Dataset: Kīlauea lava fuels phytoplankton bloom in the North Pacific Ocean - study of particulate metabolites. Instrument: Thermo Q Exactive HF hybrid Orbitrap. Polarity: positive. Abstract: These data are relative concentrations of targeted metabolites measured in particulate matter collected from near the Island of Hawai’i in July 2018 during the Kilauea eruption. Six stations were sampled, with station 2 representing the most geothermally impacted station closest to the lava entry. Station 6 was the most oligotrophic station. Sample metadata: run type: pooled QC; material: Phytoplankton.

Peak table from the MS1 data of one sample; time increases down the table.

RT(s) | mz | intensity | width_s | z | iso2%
167 | 102.013 | 1.9e5 | 238 | - | -
167 | 99.014 | 8.0e4 | 5 | - | -
167 | 229.072 | 6.4e4 | 168 | - | -
167 | 151.979 | 3.8e4 | 92 | - | -
168 | 371.228 | 1.9e5 | 5 | - | -
168 | 416.286 | 9.5e4 | 5 | - | -
168 | 148.522 | 4.2e4 | 51 | - | -
168 | 393.210 | 1.6e5 | 5 | 1 | -
169 | 97.515 | 8.9e4 | 164 | - | -
169 | 141.983 | 7.3e4 | 4 | - | -
169 | 204.967 | 6.4e4 | 149 | - | -
169 | 372.231 | 4.6e4 | 4 | - | -
169 | 195.102 | 5.6e4 | 96 | - | -
169 | 140.996 | 4.3e4 | 61 | - | -
170 | 100.033 | 4.4e4 | 58 | - | -
170 | 124.041 | 3.0e5 | 25 | - | -
170 | 111.522 | 5.0e4 | 17 | - | -
170 | 141.983 | 8.1e4 | 3 | - | -
170 | 295.165 | 4.4e4 | 5 | - | -
171 | 216.094 | 1.5e5 | 16 | - | -
171 | 172.996 | 4.0e4 | 2 | - | -
171 | 200.991 | 4.1e4 | 6 | - | -
172 | 185.117 | 5.7e4 | 5 | - | -
172 | 181.086 | 4.1e4 | 3 | - | -
172 | 116.972 | 7.3e4 | 139 | - | -
172 | 222.573 | 4.3e4 | 8 | - | -
174 | 263.926 | 5.0e4 | 122 | - | -
174 | 181.086 | 4.0e4 | 2 | - | -
174 | 146.093 | 6.7e4 | 4 | - | -
175 | 169.122 | 9.9e4 | 13 | - | -
175 | 329.134 | 6.0e4 | 4 | - | -
175 | 177.132 | 4.8e4 | 4 | - | -
175 | 402.234 | 1.3e5 | 4 | - | -
177 | 126.956 | 4.4e4 | 135 | - | -
177 | 141.984 | 9.0e4 | 5 | - | -
177 | 245.096 | 6.0e4 | 158 | - | -
178 | 200.991 | 4.0e4 | 8 | - | -
179 | 148.019 | 5.1e5 | 304 | - | -
179 | 141.983 | 7.9e4 | 2 | - | -
179 | 171.102 | 7.5e4 | 50 | - | -
179 | 107.071 | 1.1e5 | 5 | - | -
179 | 185.115 | 4.9e5 | 4 | 1 | -
179 | 208.191 | 1.7e5 | 4 | - | -
180 | 180.159 | 1.2e5 | 5 | - | -
180 | 99.014 | 9.1e4 | 5 | - | -
180 | 298.042 | 4.0e4 | 65 | - | -
180 | 190.032 | 1.2e5 | 4 | - | -
180 | 200.991 | 4.1e4 | 5 | - | -
180 | 231.116 | 6.2e5 | 158 | - | -
180 | 111.021 | 4.9e5 | 28 | - | -
180 | 259.148 | 3.6e5 | 153 | - | -
180 | 325.176 | 1.7e5 | 4 | 1 | -
180 | 207.059 | 5.4e4 | 3 | - | -
180 | 213.283 | 4.4e4 | 22 | - | -
180 | 221.154 | 4.0e4 | 11 | - | -
180 | 214.901 | 4.0e4 | 22 | - | -
180 | 252.117 | 3.8e4 | 3 | - | -
181 | 216.096 | 1.7e5 | 16 | - | -
181 | 141.984 | 7.1e4 | 2 | - | -
181 | 139.982 | 1.0e5 | 205 | - | -
181 | 99.014 | 8.2e4 | 3 | - | -
182 | 260.151 | 5.5e4 | 109 | - | -
182 | 141.983 | 7.3e4 | 2 | - | -
183 | 150.014 | 2.6e5 | 209 | - | -
183 | 200.991 | 4.7e4 | 3 | - | -
184 | 197.097 | 1.5e5 | 4 | - | -
184 | 141.984 | 8.6e4 | 2 | - | -
184 | 416.213 | 5.0e4 | 5 | - | -
184 | 151.091 | 1.4e5 | 5 | - | -
184 | 108.518 | 4.3e4 | 28 | - | -
184 | 111.522 | 4.2e4 | 4 | - | -
185 | 178.080 | 7.0e4 | 4 | - | -
185 | 150.085 | 7.9e5 | 4 | 1 | -
185 | 218.073 | 1.8e5 | 4 | 1 | -
185 | 141.984 | 8.3e4 | 2 | - | -
185 | 275.064 | 4.2e4 | 3 | - | -
185 | 196.091 | 8.6e5 | 4 | 1 | -
185 | 241.149 | 4.5e4 | 3 | - | -
186 | 185.117 | 5.6e4 | 31 | - | -
186 | 200.991 | 3.9e4 | 3 | - | -
186 | 149.023 | 6.1e5 | 71 | - | -
186 | 228.069 | 5.1e5 | 281 | - | -
186 | 141.984 | 8.2e4 | 2 | - | -
188 | 99.014 | 8.2e4 | 2 | - | -
188 | 162.007 | 1.4e5 | 180 | - | -
190 | 222.099 | 4.3e4 | 4 | - | -
191 | 216.095 | 1.4e5 | 28 | - | -
191 | 98.014 | 4.5e4 | 76 | - | -
191 | 439.102 | 1.2e5 | 4 | - | -
192 | 222.572 | 5.1e4 | 22 | - | -
192 | 141.984 | 7.2e4 | 3 | - | -
192 | 200.990 | 4.0e4 | 6 | - | -
194 | 99.014 | 8.4e4 | 5 | - | -
194 | 141.984 | 8.1e4 | 2 | - | -
194 | 111.522 | 3.9e4 | 2 | - | -
195 | 243.207 | 1.5e5 | 4 | - | -
197 | 99.014 | 8.5e4 | 4 | - | -
197 | 393.153 | 5.7e4 | 5 | - | -
198 | 111.522 | 4.4e4 | 2 | - | -
199 | 141.984 | 8.4e4 | 5 | - | -
199 | 334.140 | 4.0e4 | 4 | - | -
200 | 111.522 | 4.3e4 | 2 | - | -
200 | 271.916 | 3.9e4 | 121 | - | -
200 | 214.064 | 4.8e4 | 24 | - | -
201 | 273.955 | 4.3e4 | 83 | - | -
202 | 222.573 | 5.1e4 | 12 | - | -
203 | 214.116 | 3.9e4 | 3 | - | -
203 | 99.014 | 8.1e4 | 6 | - | -
203 | 200.991 | 4.2e4 | 6 | - | -
205 | 141.984 | 8.0e4 | 12 | - | -
206 | 99.014 | 8.6e4 | 4 | - | -
206 | 111.522 | 4.9e4 | 7 | - | -
208 | 157.086 | 8.1e4 | 3 | - | -
208 | 214.115 | 5.0e4 | 4 | - | -
208 | 116.002 | 3.4e5 | 317 | - | -
209 | 111.522 | 5.9e4 | 4 | - | -
209 | 111.021 | 5.8e5 | 7 | - | -
210 | 222.573 | 4.8e4 | 11 | - | -
210 | 200.991 | 5.1e4 | 6 | - | -
211 | 99.014 | 7.6e4 | 3 | - | -
211 | 216.096 | 1.2e5 | 37 | - | -
212 | 111.522 | 5.0e4 | 2 | - | -
213 | 433.030 | 9.3e4 | 43 | - | -
214 | 185.117 | 5.1e4 | 5 | - | -
214 | 141.984 | 8.6e4 | 3 | - | -
215 | 163.039 | 1.1e5 | 5 | - | -
215 | 273.167 | 7.1e4 | 8 | - | -
216 | 251.185 | 7.9e4 | 7 | - | -
216 | 418.553 | 3.9e4 | 7 | - | -
216 | 99.014 | 8.6e4 | 14 | - | -
217 | 254.070 | 5.1e4 | 5 | - | -
217 | 185.117 | 5.1e4 | 3 | - | -
217 | 157.086 | 9.5e4 | 14 | - | -
217 | 227.067 | 5.8e4 | 4 | - | -
217 | 259.017 | 5.1e4 | 5 | - | -
217 | 243.044 | 1.1e5 | 6 | - | -
217 | 141.984 | 8.6e4 | 4 | - | -
218 | 460.312 | 8.6e4 | 4 | - | -
218 | 262.988 | 4.7e4 | 5 | - | -
218 | 234.034 | 6.5e4 | 6 | - | -
218 | 234.993 | 4.3e4 | 6 | - | -
218 | 172.996 | 3.9e4 | 1 | - | -
218 | 415.254 | 1.4e5 | 4 | - | -
218 | 94.546 | 1.3e5 | 10 | - | -
218 | 437.236 | 9.8e4 | 4 | - | -
218 | 222.573 | 4.9e4 | 23 | - | -
219 | 255.944 | 9.0e4 | 212 | - | -
219 | 200.991 | 5.4e4 | 27 | - | -
219 | 434.286 | 4.5e4 | 5 | - | -
222 | 185.117 | 5.5e4 | 17 | - | -
222 | 111.522 | 4.8e4 | 5 | - | -
222 | 172.995 | 4.0e4 | 6 | - | -
222 | 206.045 | 7.5e4 | 4 | - | -
223 | 111.021 | 5.8e5 | 15 | - | -
223 | 116.144 | 7.2e4 | 474 | - | -
224 | 174.995 | 1.6e5 | 373 | - | -
224 | 157.086 | 8.3e4 | 5 | - | -
224 | 446.260 | 1.4e5 | 3 | 1 | -
224 | 234.134 | 1.7e5 | 4 | - | -
224 | 262.165 | 1.4e5 | 3 | - | -
224 | 111.522 | 5.1e4 | 6 | - | -
225 | 239.089 | 2.5e5 | 3 | - | -
225 | 94.546 | 1.3e5 | 6 | - | -
225 | 217.107 | 7.8e5 | 4 | 1 | -
225 | 173.081 | 1.9e5 | 3 | - | -
225 | 155.070 | 8.1e4 | 6 | - | -
226 | 111.021 | 5.7e5 | 4 | - | -
226 | 279.170 | 6.6e4 | 4 | - | -
227 | 99.014 | 5.3e4 | 1 | - | -
227 | 132.531 | 3.8e4 | 16 | - | -
227 | 260.186 | 3.9e4 | 4 | - | -
229 | 157.086 | 8.2e4 | 5 | - | -
229 | 172.996 | 3.9e4 | 8 | - | -
229 | 460.239 | 8.3e4 | 3 | - | -
231 | 111.021 | 5.3e5 | 4 | - | -
231 | 99.014 | 7.5e4 | 20 | - | -
234 | 236.113 | 1.5e5 | 3 | - | -
234 | 151.092 | 1.3e5 | 3 | - | -
234 | 217.191 | 9.3e4 | 8 | - | -
234 | 159.065 | 7.9e4 | 4 | - | -
234 | 157.086 | 6.3e4 | 3 | - | -
234 | 130.533 | 4.2e4 | 19 | - | -
234 | 329.150 | 4.2e4 | 2 | - | -
234 | 241.068 | 3.8e4 | 3 | - | -
234 | 183.078 | 1.4e5 | 4 | - | -
234 | 231.123 | 4.1e4 | 3 | - | -
235 | 98.985 | 7.3e4 | 6 | - | -
235 | 172.133 | 5.0e5 | 8 | 1 | -
235 | 111.522 | 6.1e4 | 7 | - | -
235 | 148.073 | 5.4e4 | 3 | - | -
235 | 157.170 | 4.0e4 | 5 | - | -
236 | 135.081 | 7.8e4 | 5 | - | -
236 | 168.961 | 7.6e4 | 500 | - | -
236 | 171.102 | 6.2e4 | 32 | - | -
236 | 185.117 | 4.4e4 | 7 | - | -
236 | 188.128 | 9.0e5 | 3 | 1 | -
236 | 142.123 | 4.5e5 | 4 | 1 | -
236 | 109.102 | 2.6e5 | 10 | - | -
236 | 124.112 | 2.4e5 | 3 | - | -
236 | 125.096 | 1.7e5 | 5 | - | -
